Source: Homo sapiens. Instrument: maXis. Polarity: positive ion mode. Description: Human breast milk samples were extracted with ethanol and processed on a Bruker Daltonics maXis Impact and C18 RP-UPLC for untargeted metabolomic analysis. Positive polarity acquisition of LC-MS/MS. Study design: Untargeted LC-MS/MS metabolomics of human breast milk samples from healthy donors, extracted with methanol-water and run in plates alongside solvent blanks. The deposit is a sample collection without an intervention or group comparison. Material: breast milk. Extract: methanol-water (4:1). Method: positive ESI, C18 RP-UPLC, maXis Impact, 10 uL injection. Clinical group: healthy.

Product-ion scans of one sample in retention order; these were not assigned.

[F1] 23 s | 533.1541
182.0334 ... 15
191.0375 ... 44
200.0435 ... 24
242.0541 ... 7
261.0262 ... 9
263.0605 ... 23
272.0648 ... 37
279.0375 ... 7
281.0712 ... 19
321.0488 ... 11
332.0847 ... 9
344.0842 ... 10
353.0909 ... 49
362.0958 ... 100

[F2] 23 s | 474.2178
86.0969 ... 38
91.0383 ... 3
97.0276 ... 2
132.0664 ... 4
132.1009 ... 100
133.0634 ... 2
133.1071 ... 5
145.0484 ... 10
163.0594 ... 5

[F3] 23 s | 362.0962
97.0282 ... 24
127.0377 ... 43
145.0500 ... 25
177.0084 ... 21
182.0314 ... 51
189.0069 ... 20
191.0376 ... 100
200.0457 ... 31
201.0060 ... 37
219.0145 ... 32
261.0278 ... 57
272.0638 ... 22
279.0365 ... 81
321.0476 ... 18

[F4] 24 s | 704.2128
145.0489 ... 5
163.0595 ... 13
272.0645 ... 3
281.0701 ... 2
325.1125 ... 5
353.0912 ... 6
362.0963 ... 31
363.0998 ... 3
365.1048 ... 100
366.1080 ... 6

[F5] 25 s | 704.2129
145.0492 ... 5
163.0595 ... 12
272.0635 ... 3
281.0690 ... 3
325.1122 ... 5
353.0915 ... 5
362.0961 ... 33
363.0989 ... 2
365.1047 ... 100
366.1067 ... 6

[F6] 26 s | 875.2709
281.0715 ... 2
353.0931 ... 4
362.0960 ... 100
363.0983 ... 8
533.1550 ... 11
533.6543 ... 4

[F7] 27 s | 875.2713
353.0889 ... 3
362.0967 ... 100
363.0987 ... 10
364.0924 ... 2
533.1545 ... 10
533.6571 ... 7
534.1574 ... 2

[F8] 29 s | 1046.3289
163.0600 ... 3
325.1119 ... 8
343.1228 ... 3
362.0975 ... 100
363.0997 ... 10
364.0976 ... 3
365.1042 ... 19
533.1545 ... 39
533.6557 ... 16
534.1567 ... 6
535.1523 ... 2
704.2089 ... 2

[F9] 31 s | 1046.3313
163.0576 ... 5
325.1096 ... 4
343.1301 ... 6
362.0954 ... 100
363.0988 ... 7
365.1030 ... 17
533.1520 ... 39
533.6572 ... 16
534.1545 ... 8
534.6597 ... 3

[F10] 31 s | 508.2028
103.0524 ... 4
120.0806 ... 100
121.0843 ... 7
131.0496 ... 5
149.0612 ... 6
166.0857 ... 54
167.0864 ... 8
365.1057 ... 10

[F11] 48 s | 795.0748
149.0070 ... 6
279.0437 ... 6
365.0995 ... 13
372.9754 ... 7
428.0236 ... 7
445.9686 ... 8
539.8201 ... 6
564.5204 ... 8
580.0136 ... 5
583.9654 ... 5
644.0139 ... 100
645.0131 ... 10
645.9186 ... 5
761.2500 ... 5

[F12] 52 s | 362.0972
97.0302 ... 100
163.0739 ... 77
176.9975 ... 55
182.0311 ... 47
183.0091 ... 36
195.0109 ... 41
200.0482 ... 40
219.0145 ... 36
250.9136 ... 53
261.0285 ... 93
279.0434 ... 42
279.8960 ... 39
302.8788 ... 40
347.0948 ... 55

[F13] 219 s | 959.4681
86.1006 ... 5
129.1088 ... 5
183.1459 ... 5
211.1428 ... 21
252.1314 ... 4
286.1757 ... 100
287.1795 ... 9
288.1866 ... 6
385.2460 ... 4
516.2407 ... 3
763.1146 ... 3
858.4431 ... 3
858.6533 ... 6
858.9131 ... 6

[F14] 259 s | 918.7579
211.1542 ... 48
313.1928 ... 57
398.2448 ... 56
405.2154 ... 43
446.2052 ... 41
460.5178 ... 48
463.1789 ... 40
464.2247 ... 100
493.2800 ... 44
644.0039 ... 46
654.4867 ... 46
685.5619 ... 40
714.0542 ... 41
741.3537 ... 48

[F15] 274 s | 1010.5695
169.1352 ... 78
183.1476 ... 81
197.1292 ... 64
205.1175 ... 69
280.1650 ... 96
325.1878 ... 100
396.2224 ... 73
426.2299 ... 52
448.2245 ... 51
509.3120 ... 81
572.3284 ... 74
729.4016 ... 66
862.4762 ... 74
933.5165 ... 49

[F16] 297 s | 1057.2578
110.0738 ... 23
183.1509 ... 48
211.1470 ... 37
226.1200 ... 100
226.1539 ... 27
230.1113 ... 26
257.1210 ... 25
323.1661 ... 27
327.1636 ... 25
436.2514 ... 39
470.2599 ... 23
507.2261 ... 23
624.3790 ... 27
889.5491 ... 24

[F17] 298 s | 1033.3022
101.0708 ... 17
115.0887 ... 13
136.0747 ... 13
183.1484 ... 45
198.1222 ... 20
211.1434 ... 49
226.1183 ... 100
226.1563 ... 13
323.1758 ... 13
327.1638 ... 22
354.1775 ... 13
436.2631 ... 19
511.2930 ... 13
687.3848 ... 12

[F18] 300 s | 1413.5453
136.0751 ... 49
183.1509 ... 40
211.1449 ... 58
226.1163 ... 100
323.1656 ... 42
410.2372 ... 38
436.2524 ... 81
1407.7928 ... 40
1407.8624 ... 49
1408.0814 ... 36
1408.2039 ... 35
1408.4081 ... 40
1408.6036 ... 36
1408.6711 ... 37

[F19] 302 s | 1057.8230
169.1310 ... 18
183.1475 ... 38
198.1237 ... 32
211.1424 ... 57
217.1344 ... 18
226.1165 ... 100
245.1280 ... 17
354.1767 ... 18
410.2355 ... 18
436.2552 ... 26
511.2802 ... 18
598.3016 ... 16
624.3698 ... 16
862.4781 ... 17

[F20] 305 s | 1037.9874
169.0970 ... 18
183.1478 ... 54
198.1224 ... 19
211.1428 ... 38
226.1189 ... 100
245.1293 ... 18
268.1667 ... 25
282.1857 ... 18
323.1690 ... 20
324.2268 ... 23
367.2336 ... 30
410.2413 ... 20
436.2503 ... 22
453.2475 ... 25

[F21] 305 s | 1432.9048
183.1479 ... 17
197.1269 ... 22
211.1448 ... 33
226.1170 ... 100
323.1733 ... 34
327.1674 ... 21
354.1759 ... 16
436.2516 ... 32
444.2366 ... 18
511.2787 ... 24
640.3796 ... 28
1144.6721 ... 19
1407.7849 ... 18
1407.9783 ... 18

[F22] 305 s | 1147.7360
136.0738 ... 20
183.1485 ... 51
197.1286 ... 16
198.1217 ... 25
211.1428 ... 32
226.1178 ... 100
323.1654 ... 15
410.2401 ... 16
436.2522 ... 21
453.2432 ... 19
511.2849 ... 19
624.3693 ... 14
862.4761 ... 15
1143.6210 ... 15

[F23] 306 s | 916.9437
169.1322 ... 17
183.1488 ... 46
198.1235 ... 18
211.1437 ... 46
226.1174 ... 100
323.1712 ... 33
327.1673 ... 18
354.1765 ... 26
436.2537 ... 18
453.2453 ... 18
598.2997 ... 17
624.3666 ... 27
640.3756 ... 35
753.4466 ... 16

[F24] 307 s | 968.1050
110.0711 ... 18
115.0851 ... 16
136.0742 ... 25
183.1483 ... 53
198.1237 ... 31
211.1442 ... 34
217.1310 ... 16
226.1156 ... 100
227.1205 ... 16
268.1671 ... 18
354.1735 ... 21
436.2545 ... 18
453.2434 ... 21
578.2957 ... 20

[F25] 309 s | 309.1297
131.0053 ... 7
137.0142 ... 8
162.0161 ... 11
177.0061 ... 7
183.0707 ... 10
184.0495 ... 7
202.1064 ... 8
228.8604 ... 7
237.0972 ... 14
240.9775 ... 6
245.1015 ... 6
291.0007 ... 7
307.1624 ... 6
309.1280 ... 100

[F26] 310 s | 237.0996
110.9767 ... 3
140.9870 ... 3
146.9947 ... 6
148.0058 ... 3
161.0212 ... 4
165.0067 ... 4
167.0178 ... 5
171.0782 ... 3
183.0675 ... 11
191.0154 ... 3
201.0828 ... 10
219.0888 ... 11
237.0993 ... 100

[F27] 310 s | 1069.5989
183.1489 ... 90
197.1272 ... 23
198.1207 ... 25
211.1430 ... 64
226.1175 ... 100
323.1681 ... 33
327.1628 ... 26
354.1736 ... 31
436.2552 ... 41
453.2419 ... 29
470.2473 ... 32
511.2892 ... 27
624.3793 ... 33
640.3727 ... 26

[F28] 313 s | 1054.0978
115.0845 ... 19
183.1497 ... 44
197.1279 ... 27
203.1178 ... 19
205.1153 ... 19
211.1438 ... 69
226.1174 ... 100
280.1682 ... 19
323.1686 ... 25
354.1761 ... 26
436.2547 ... 36
453.2474 ... 21
511.2885 ... 23
624.3754 ... 35

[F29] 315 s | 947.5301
183.1486 ... 50
198.1204 ... 15
209.0912 ... 16
211.1426 ... 60
217.1359 ... 20
226.1159 ... 100
227.1216 ... 15
245.1281 ... 20
257.1255 ... 20
294.1825 ... 18
323.1670 ... 17
414.2410 ... 15
550.3077 ... 15
624.3610 ... 15

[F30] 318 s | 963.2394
101.0708 ... 27
115.0847 ... 25
169.1332 ... 24
183.1500 ... 42
198.1241 ... 30
199.1088 ... 21
211.1434 ... 44
226.1170 ... 100
233.1255 ... 28
323.1685 ... 21
339.2111 ... 21
436.2582 ... 25
511.2921 ... 26
596.3768 ... 21

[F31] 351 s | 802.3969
188.0930 ... 4
220.0360 ... 31
223.0227 ... 3
252.0676 ... 3
268.0596 ... 13
286.0624 ... 4
337.2735 ... 100
338.2788 ... 36
339.2900 ... 4
431.0989 ... 4
556.3079 ... 10
557.3076 ... 5
587.3161 ... 6
802.3994 ... 6

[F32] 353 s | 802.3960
184.0732 ... 5
220.0383 ... 19
221.0409 ... 3
226.1304 ... 3
250.0474 ... 4
268.1571 ... 3
337.2720 ... 100
338.2751 ... 25
433.0999 ... 3
466.1217 ... 3
471.3211 ... 3
556.2996 ... 15
586.3277 ... 3
622.0207 ... 3

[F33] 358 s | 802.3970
122.0592 ... 8
140.0709 ... 5
152.0701 ... 14
188.0904 ... 5
220.0367 ... 8
294.0715 ... 9
337.2720 ... 100
338.2761 ... 20
538.2952 ... 21
539.2968 ... 7
556.3032 ... 76
557.3047 ... 27
586.3130 ... 10
604.3286 ... 8

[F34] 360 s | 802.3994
140.0717 ... 11
152.0697 ... 11
188.0906 ... 5
220.0366 ... 9
294.0714 ... 11
337.2735 ... 100
338.2774 ... 12
538.2922 ... 17
556.3030 ... 79
557.2990 ... 24
558.3049 ... 5
586.3064 ... 7
587.3143 ... 9
604.3206 ... 10

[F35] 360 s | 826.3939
152.0697 ... 14
276.0577 ... 14
329.0859 ... 18
350.1422 ... 14
361.2761 ... 54
362.2685 ... 20
390.1380 ... 20
562.2906 ... 31
580.3041 ... 100
581.3176 ... 39
611.3178 ... 18
626.3094 ... 16
790.3691 ... 14
824.3755 ... 30

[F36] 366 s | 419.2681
211.1006 ... 10
229.1108 ... 20
230.1141 ... 3
247.1210 ... 60
248.1235 ... 5
265.1314 ... 100
266.1349 ... 8
267.1330 ... 2
283.1434 ... 11
401.2600 ... 2
419.2668 ... 3

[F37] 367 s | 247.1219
113.0832 ... 6
126.9723 ... 7
146.0187 ... 7
161.0611 ... 7
171.9411 ... 7
176.0833 ... 7
185.0957 ... 6
201.0445 ... 6
211.1010 ... 22
212.1035 ... 13
229.1090 ... 41
230.1126 ... 13
232.1463 ... 8
247.1220 ... 100

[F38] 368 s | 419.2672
211.1005 ... 16
229.1095 ... 15
247.1213 ... 55
248.1233 ... 5
265.1317 ... 100
266.1361 ... 13
267.1332 ... 2
283.1441 ... 9
419.2703 ... 2

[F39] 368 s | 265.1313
131.0040 ... 3
163.0307 ... 2
187.0622 ... 2
196.0585 ... 2
206.0688 ... 2
211.1033 ... 19
212.1068 ... 5
213.0968 ... 3
229.1118 ... 30
230.1205 ... 3
231.1149 ... 3
247.1217 ... 85
248.1215 ... 11
265.1324 ... 100

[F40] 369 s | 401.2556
149.0618 ... 2
211.1003 ... 24
229.1100 ... 24
247.0886 ... 3
247.1213 ... 66
248.1244 ... 10
249.1606 ... 7
249.9270 ... 2
265.1320 ... 100
265.1791 ... 5
266.1334 ... 11
267.1333 ... 3
283.1458 ... 15
345.1888 ... 3

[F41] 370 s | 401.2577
133.9697 ... 4
211.1017 ... 9
229.1085 ... 12
230.1125 ... 3
247.1222 ... 54
248.1229 ... 3
249.1538 ... 4
250.1581 ... 3
265.1315 ... 100
266.1352 ... 5
279.0904 ... 3
283.1430 ... 12
309.1790 ... 3
401.2555 ... 3

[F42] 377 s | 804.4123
152.0704 ... 11
153.0741 ... 7
188.0930 ... 9
220.0387 ... 8
339.2883 ... 100
340.2913 ... 13
540.3069 ... 18
541.3083 ... 7
558.3208 ... 77
559.3172 ... 20
588.3295 ... 9
589.3307 ... 7
606.3333 ... 10
768.3880 ... 7

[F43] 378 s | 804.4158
122.0621 ... 8
140.0700 ... 13
152.0690 ... 18
170.0822 ... 9
220.0384 ... 21
294.0751 ... 7
339.2886 ... 91
340.2907 ... 30
540.3069 ... 29
558.3182 ... 100
559.3221 ... 31
560.3264 ... 10
570.3285 ... 9
588.3230 ... 8

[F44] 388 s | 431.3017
112.0270 ... 21
149.0125 ... 32
167.0223 ... 59
203.1115 ... 60
223.0487 ... 66
239.1319 ... 20
257.1393 ... 27
257.2073 ... 23
275.1526 ... 100
293.1616 ... 37
294.1889 ... 21
294.6980 ... 22
331.1791 ... 61
349.1888 ... 56

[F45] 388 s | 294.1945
106.0707 ... 8
112.9919 ... 7
131.0021 ... 48
144.0361 ... 7
149.0122 ... 31
153.0046 ... 9
167.0224 ... 22
223.0539 ... 15
239.1314 ... 21
257.1449 ... 13
273.1413 ... 11
275.1515 ... 100
276.1455 ... 10
277.1509 ... 8

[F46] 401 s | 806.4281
152.0695 ... 17
170.0827 ... 9
220.0383 ... 24
294.0768 ... 10
294.9540 ... 8
341.3026 ... 100
342.3112 ... 25
542.3332 ... 12
543.3231 ... 12
560.3362 ... 69
561.3380 ... 23
590.3427 ... 13
591.3618 ... 11
608.3492 ... 14

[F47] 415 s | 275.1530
110.9829 ... 2
121.0308 ... 2
125.0264 ... 2
129.0235 ... 2
157.0565 ... 2
199.0736 ... 1
232.1234 ... 1
239.1334 ... 17
240.1419 ... 3
257.1423 ... 20
258.1455 ... 3
259.1438 ... 2
259.1765 ... 2
275.1519 ... 100

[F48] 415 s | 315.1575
115.0072 ... 6
149.0195 ... 5
149.0589 ... 12
239.1324 ... 17
240.1357 ... 5
253.0870 ... 9
257.1438 ... 27
269.0757 ... 6
275.1527 ... 100
276.1559 ... 20
291.1335 ... 5
293.1649 ... 39
294.1670 ... 7
309.1274 ... 6

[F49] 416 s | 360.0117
102.9704 ... 5
105.0344 ... 10
113.0227 ... 5
133.0646 ... 5
179.0585 ... 5
212.8988 ... 4
239.1302 ... 17
256.1225 ... 4
257.1421 ... 35
258.1362 ... 7
275.1531 ... 100
276.1604 ... 15
293.1618 ... 26
355.9575 ... 5

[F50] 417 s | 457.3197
239.1313 ... 11
240.1351 ... 2
257.1422 ... 21
275.1528 ... 100
276.1550 ... 12
277.1844 ... 5
293.1630 ... 40
294.1673 ... 5
311.1734 ... 5

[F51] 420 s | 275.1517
82.9826 ... 2
84.9597 ... 2
140.9512 ... 1
185.1105 ... 2
223.1495 ... 2
229.0318 ... 2
239.1294 ... 20
240.1353 ... 3
255.1811 ... 2
257.1413 ... 26
258.1458 ... 2
259.1746 ... 2
266.9489 ... 1
275.1539 ... 100

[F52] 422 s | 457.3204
239.1313 ... 14
257.1411 ... 30
258.1447 ... 4
275.1526 ... 100
276.1550 ... 16
277.1847 ... 5
293.1639 ... 55
294.1647 ... 7
311.1756 ... 11

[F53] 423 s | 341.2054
149.0117 ... 9
176.0095 ... 12
178.9992 ... 9
189.0018 ... 15
191.0191 ... 9
203.0249 ... 8
240.1357 ... 11
257.1425 ... 35
268.0720 ... 8
275.1536 ... 100
276.1572 ... 20
293.1666 ... 41
339.2176 ... 14
341.2056 ... 49

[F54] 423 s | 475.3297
239.1329 ... 20
240.1375 ... 4
257.1400 ... 30
275.1519 ... 100
276.1566 ... 14
293.1628 ... 37
294.1685 ... 6
295.1616 ... 2
311.1761 ... 4
341.2054 ... 4
353.1976 ... 3
439.3170 ... 3

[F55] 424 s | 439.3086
222.0010 ... 3
239.1315 ... 16
240.1357 ... 5
257.1398 ... 13
258.1223 ... 3
275.1522 ... 100
276.1559 ... 17
293.1637 ... 56
294.1643 ... 5
295.1729 ... 3
311.1695 ... 9
336.1944 ... 3
358.2073 ... 3
437.2432 ... 4

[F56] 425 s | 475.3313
181.0370 ... 3
239.1313 ... 16
253.1393 ... 3
257.1430 ... 18
275.1526 ... 100
276.1561 ... 16
277.1464 ... 3
293.1663 ... 37
294.1649 ... 8
295.1616 ... 3
311.1710 ... 4
425.0226 ... 2
457.3218 ... 6
460.2077 ... 3

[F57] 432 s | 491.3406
265.1459 ... 28
266.1462 ... 3
283.1561 ... 68
284.1597 ... 9
286.1850 ... 2
301.1673 ... 100
302.1710 ... 12
303.1961 ... 5
319.1788 ... 2
355.1099 ... 2

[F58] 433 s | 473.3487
131.0010 ... 18
149.0136 ... 23
167.0235 ... 46
217.1263 ... 40
223.0497 ... 69
267.1605 ... 17
285.1740 ... 30
303.1829 ... 100
304.1838 ... 14
321.1945 ... 21
322.2277 ... 47
322.7266 ... 13
359.2098 ... 60
377.2210 ... 29

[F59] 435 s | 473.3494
131.0036 ... 17
149.0112 ... 27
167.0228 ... 52
217.1257 ... 45
223.0471 ... 89
267.1634 ... 23
285.1731 ... 33
303.1870 ... 100
304.1866 ... 17
321.1875 ... 22
322.2292 ... 44
359.2122 ... 60
377.2215 ... 42
473.3455 ... 30

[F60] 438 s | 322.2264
112.9924 ... 10
116.9834 ... 9
131.0022 ... 9
132.0065 ... 8
144.9953 ... 10
149.0142 ... 11
211.2057 ... 10
267.1639 ... 18
279.1003 ... 10
283.1580 ... 11
285.1724 ... 15
299.1341 ... 15
301.1699 ... 23
303.1841 ... 100

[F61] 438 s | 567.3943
167.0212 ... 5
265.1505 ... 10
267.1611 ... 17
283.1559 ... 34
285.1706 ... 26
301.1665 ... 55
302.1704 ... 7
303.1833 ... 100
304.1873 ... 24
321.1946 ... 26
325.2345 ... 10
339.2182 ... 7
359.2120 ... 9
567.3918 ... 23

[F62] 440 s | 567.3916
195.0135 ... 8
265.1437 ... 8
283.1579 ... 18
285.1719 ... 24
301.1706 ... 35
303.1845 ... 100
304.1948 ... 9
311.1920 ... 20
315.1587 ... 9
321.1939 ... 15
322.1943 ... 8
325.2375 ... 11
329.1917 ... 9
567.3933 ... 20

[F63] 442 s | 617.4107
168.1796 ... 5
184.0715 ... 6
264.2672 ... 7
269.1182 ... 5
269.9382 ... 7
310.1414 ... 5
315.1611 ... 100
316.1681 ... 26
333.1750 ... 50
333.9462 ... 8
339.2127 ... 6
490.8163 ... 6
539.9974 ... 15
602.3606 ... 5

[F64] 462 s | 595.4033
301.2026 ... 4
317.1785 ... 76
318.1796 ... 13
335.1882 ... 100
336.1916 ... 19

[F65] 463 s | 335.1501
128.9840 ... 14
140.9826 ... 14
142.9804 ... 16
146.9762 ... 13
149.0124 ... 31
153.9925 ... 13
157.0149 ... 21
166.9980 ... 22
170.9974 ... 13
174.9906 ... 30
185.0104 ... 13
191.0362 ... 13
317.1816 ... 100
318.1817 ... 13

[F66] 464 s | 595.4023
301.1399 ... 2
301.1996 ... 5
317.1786 ... 97
318.1819 ... 17
319.1850 ... 3
335.1892 ... 100
336.1918 ... 29
337.1926 ... 4
338.1854 ... 2
353.1935 ... 5

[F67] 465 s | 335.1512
140.9826 ... 23
142.9998 ... 13
153.9898 ... 15
158.9958 ... 19
165.0069 ... 18
166.9996 ... 18
174.9913 ... 24
185.0085 ... 23
189.0069 ... 39
199.0332 ... 16
213.0338 ... 13
223.0267 ... 14
317.1769 ... 100
318.1785 ... 28

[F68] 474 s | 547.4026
293.1782 ... 21
294.1824 ... 5
311.1896 ... 100
312.1907 ... 17
313.1952 ... 5
329.1999 ... 86
330.2036 ... 13
331.2046 ... 3

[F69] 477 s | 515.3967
112.0278 ... 29
131.0006 ... 19
167.0201 ... 22
223.0481 ... 100
231.1422 ... 79
295.1984 ... 20
313.2046 ... 40
313.2712 ... 17
331.2144 ... 100
350.2580 ... 95
350.7565 ... 27
351.2596 ... 18
387.2402 ... 40
405.2502 ... 29

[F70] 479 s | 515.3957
131.0006 ... 14
149.0128 ... 27
167.0209 ... 42
223.0470 ... 100
231.1432 ... 88
239.2362 ... 15
295.1965 ... 27
313.2074 ... 54
331.2159 ... 85
349.2215 ... 17
350.2591 ... 76
350.7605 ... 21
387.2382 ... 51
405.2537 ... 27

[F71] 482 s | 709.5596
184.0733 ... 12
185.0728 ... 2
343.1947 ... 3
353.2672 ... 100
354.2706 ... 25
379.2823 ... 83
380.2856 ... 19
381.2915 ... 4

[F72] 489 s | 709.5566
184.0728 ... 10
353.2661 ... 35
354.2686 ... 10
379.2828 ... 100
380.2835 ... 18

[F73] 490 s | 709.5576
184.0731 ... 10
337.1629 ... 4
339.1744 ... 3
353.2657 ... 36
354.2660 ... 7
379.2817 ... 100
380.2849 ... 26

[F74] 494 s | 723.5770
82.9588 ... 5
155.1394 ... 3
319.1875 ... 4
337.2714 ... 7
339.3020 ... 3
365.1050 ... 15
365.2594 ... 8
367.2830 ... 38
368.2881 ... 9
369.2055 ... 8
372.2096 ... 3
379.2808 ... 100
380.2805 ... 22
579.5510 ... 4

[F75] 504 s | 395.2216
116.9755 ... 24
156.9753 ... 27
157.0159 ... 22
158.9940 ... 22
170.9948 ... 53
173.0119 ... 38
174.9905 ... 100
176.9843 ... 20
177.0030 ... 20
185.0110 ... 21
187.0251 ... 20
189.0068 ... 92
191.0079 ... 25
199.0252 ... 37

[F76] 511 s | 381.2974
130.9999 ... 34
153.0220 ... 34
161.0132 ... 18
167.0368 ... 30
170.9952 ... 24
174.9896 ... 64
181.0507 ... 29
185.0116 ... 49
186.0117 ... 19
189.0055 ... 100
191.0025 ... 18
195.0680 ... 23
199.0253 ... 44
203.0209 ... 48

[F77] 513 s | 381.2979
130.9995 ... 37
142.9989 ... 26
149.0107 ... 28
157.0166 ... 35
167.0340 ... 26
170.9959 ... 39
174.9898 ... 71
176.9854 ... 27
185.0099 ... 84
187.0052 ... 31
189.0065 ... 100
191.0004 ... 38
199.0271 ... 52
203.0222 ... 51

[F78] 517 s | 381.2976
131.0005 ... 33
142.9971 ... 28
153.0197 ... 33
161.0100 ... 28
167.0392 ... 27
170.9937 ... 40
174.9916 ... 50
176.9901 ... 28
185.0115 ... 56
189.0047 ... 100
199.0254 ... 28
201.0213 ... 32
203.0222 ... 71
381.2961 ... 80

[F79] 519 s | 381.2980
131.0000 ... 34
140.9866 ... 24
142.9982 ... 22
155.0123 ... 23
157.0199 ... 27
170.9955 ... 23
171.0326 ... 28
174.9887 ... 90
185.0099 ... 65
189.0034 ... 100
199.0052 ... 25
199.0269 ... 36
203.0230 ... 51
381.2990 ... 75

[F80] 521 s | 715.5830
127.1130 ... 11
184.0739 ... 53
236.2377 ... 7
264.2744 ... 10
308.2985 ... 9
337.2716 ... 15
378.2805 ... 15
411.3504 ... 16
433.3307 ... 27
521.4546 ... 10
577.5194 ... 100
578.5168 ... 12
713.5702 ... 51
715.5880 ... 82

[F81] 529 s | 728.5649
184.0736 ... 100
185.0789 ... 5
264.2711 ... 3
335.2552 ... 3
337.2750 ... 30
338.2712 ... 3
339.2904 ... 13
340.2976 ... 2
363.2938 ... 3
365.1035 ... 4
365.3004 ... 3
392.2922 ... 3
542.4900 ... 4
587.5443 ... 5

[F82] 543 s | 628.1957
167.0574 ... 19
223.0621 ... 65
225.0415 ... 51
285.0103 ... 36
286.0113 ... 14
299.0606 ... 37
300.0609 ... 32
303.0259 ... 24
355.0685 ... 100
356.0702 ... 29
357.0660 ... 14
359.0316 ... 28
371.0998 ... 13
373.0890 ... 13

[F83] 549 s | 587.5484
101.0747 ... 8
170.1051 ... 5
183.0341 ... 7
184.0705 ... 9
196.0018 ... 8
218.1157 ... 6
264.2780 ... 6
269.2421 ... 7
299.1504 ... 7
403.7936 ... 7
449.3443 ... 6
512.7708 ... 7
558.0141 ... 11
587.5505 ... 100

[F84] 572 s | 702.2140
184.0739 ... 52
223.0637 ... 41
225.0437 ... 25
281.0546 ... 20
285.0089 ... 35
299.0614 ... 52
339.2881 ... 82
340.2947 ... 18
355.0711 ... 100
356.0700 ... 34
359.0292 ... 37
360.0306 ... 22
371.1024 ... 23
429.0906 ... 25

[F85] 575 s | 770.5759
120.9663 ... 15
164.0124 ... 14
175.1296 ... 15
184.0736 ... 100
333.2982 ... 9
604.5335 ... 9
626.5248 ... 16
627.5427 ... 18
629.5521 ... 66
630.5514 ... 22
631.5573 ... 35
632.5848 ... 14
724.4995 ... 10
767.5410 ... 10

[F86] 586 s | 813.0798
126.9779 ... 7
175.1355 ... 11
184.0720 ... 100
215.1434 ... 6
390.2609 ... 8
447.2931 ... 14
505.3438 ... 10
563.3760 ... 13
603.5336 ... 6
621.4250 ... 11
679.4670 ... 10
696.9910 ... 6
737.4932 ... 10
796.1552 ... 6

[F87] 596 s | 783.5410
93.0785 ... 3
98.9986 ... 3
115.0749 ... 8
117.0929 ... 11
175.1298 ... 7
184.0735 ... 100
233.1755 ... 8
359.1987 ... 5
417.2465 ... 5
533.3398 ... 6
591.3786 ... 7
649.4247 ... 8
707.4677 ... 4
766.5004 ... 5

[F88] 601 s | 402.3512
107.0511 ... 8
121.0636 ... 22
136.0525 ... 39
137.0600 ... 67
138.0664 ... 36
150.0668 ... 18
163.0772 ... 13
177.0918 ... 100
178.0950 ... 23
191.1089 ... 9
192.1206 ... 9
206.1284 ... 12
247.9368 ... 9
402.3468 ... 48
